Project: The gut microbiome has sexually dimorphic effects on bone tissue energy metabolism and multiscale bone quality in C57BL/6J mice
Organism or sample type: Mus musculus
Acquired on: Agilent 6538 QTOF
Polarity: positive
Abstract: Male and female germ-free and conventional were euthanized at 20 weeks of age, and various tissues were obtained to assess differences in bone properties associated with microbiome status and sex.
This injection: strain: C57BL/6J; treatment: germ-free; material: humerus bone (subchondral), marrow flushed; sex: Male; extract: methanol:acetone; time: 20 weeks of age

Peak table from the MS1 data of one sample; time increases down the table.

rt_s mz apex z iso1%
458 123.007 2.4e3 - -
459 108.957 3.7e3 - -
459 246.857 3.2e3 - -
459 144.923 2.6e3 - -
461 105.940 2.5e3 - -
461 226.152 2.4e3 - -
461 305.154 2.1e3 - -
462 124.268 1.5e3 - -
463 467.596 9.5e3 3 69
463 241.125 7.3e3 - -
463 700.869 3.8e3 - -
463 467.242 3.6e3 - -
463 489.906 2.3e3 - -
465 170.087 5.7e3 - -
465 160.947 2.0e3 - -
466 137.106 6.6e3 - -
466 118.915 6.2e3 - -
466 201.883 3.0e3 - -
467 212.100 2.3e3 - -
467 104.954 2.2e3 - -
469 116.947 3.5e3 - -
469 721.383 2.9e3 - -
469 172.856 2.9e3 - -
470 217.103 4.1e3 - -
471 100.939 2.2e3 - -
473 489.582 3.9e3 - -
473 178.884 3.5e3 - -
474 722.383 5.0e3 2 69
474 124.160 2.3e3 - -
476 476.595 3.4e3 3 113
476 168.111 2.5e3 - -
476 305.154 1.9e3 - -
477 136.057 2.0e3 - -
477 124.202 1.3e3 - -
478 120.933 6.8e3 - -
478 128.948 3.3e3 - -
478 124.183 1.7e3 - -
480 238.997 6.7e3 - -
480 166.128 3.9e3 - -
480 141.933 3.9e3 - -
480 139.104 3.3e3 - -
480 191.072 1.9e3 - -
481 124.287 1.3e3 - -
482 126.965 6.6e3 - -
484 245.013 4.5e3 - -
484 223.030 3.1e3 - -
484 220.854 2.4e3 - -
484 102.923 2.3e3 - -
484 132.099 2.2e3 - -
485 733.926 9.3e3 2 68
485 503.922 7.6e3 3 69
485 120.964 6.2e3 - -
485 160.982 4.6e3 - -
485 744.393 3.1e3 - -
485 136.915 2.1e3 - -
485 254.965 2.1e3 - -
486 496.594 3.4e3 - -
486 110.956 2.6e3 - -
488 128.960 2.9e3 - -
489 125.984 3.9e3 - -
489 295.147 1.9e3 - -
489 132.075 1.7e3 - -
491 131.959 1.8e3 - -
492 102.937 2.6e3 - -
492 100.939 2.2e3 - -
492 111.965 2.1e3 - -
492 160.947 2.1e3 - -
495 212.140 2.8e3 - -
495 121.086 2.1e3 - -
495 262.918 2.1e3 - -
495 256.902 2.0e3 - -
496 518.603 7.7e3 3 83
496 505.946 3.6e3 3 106
496 220.860 2.7e3 - -
496 509.967 2.6e3 - -
496 167.152 2.2e3 - -
496 257.242 1.9e3 - -
497 120.968 6.1e3 - -
497 755.937 5.1e3 2 106
497 116.970 2.3e3 - -
499 100.928 3.6e3 - -
499 120.078 2.7e3 - -
499 305.154 2.2e3 - -
499 149.935 2.2e3 - -
499 124.191 1.4e3 - -
500 217.097 4.3e3 - -
500 124.175 1.6e3 - -
501 144.923 2.4e3 - -
501 124.214 1.4e3 - -
504 112.954 9.9e3 - -
506 777.954 4.9e3 2 94
506 116.069 1.7e3 - -
506 220.932 1.5e3 - -
507 528.950 8.5e3 - -
507 533.278 7.1e3 3 95
507 111.943 5.3e3 - -
507 520.625 4.5e3 3 79
507 524.648 3.2e3 - -
507 525.947 3.1e3 - -
507 184.883 2.2e3 - -
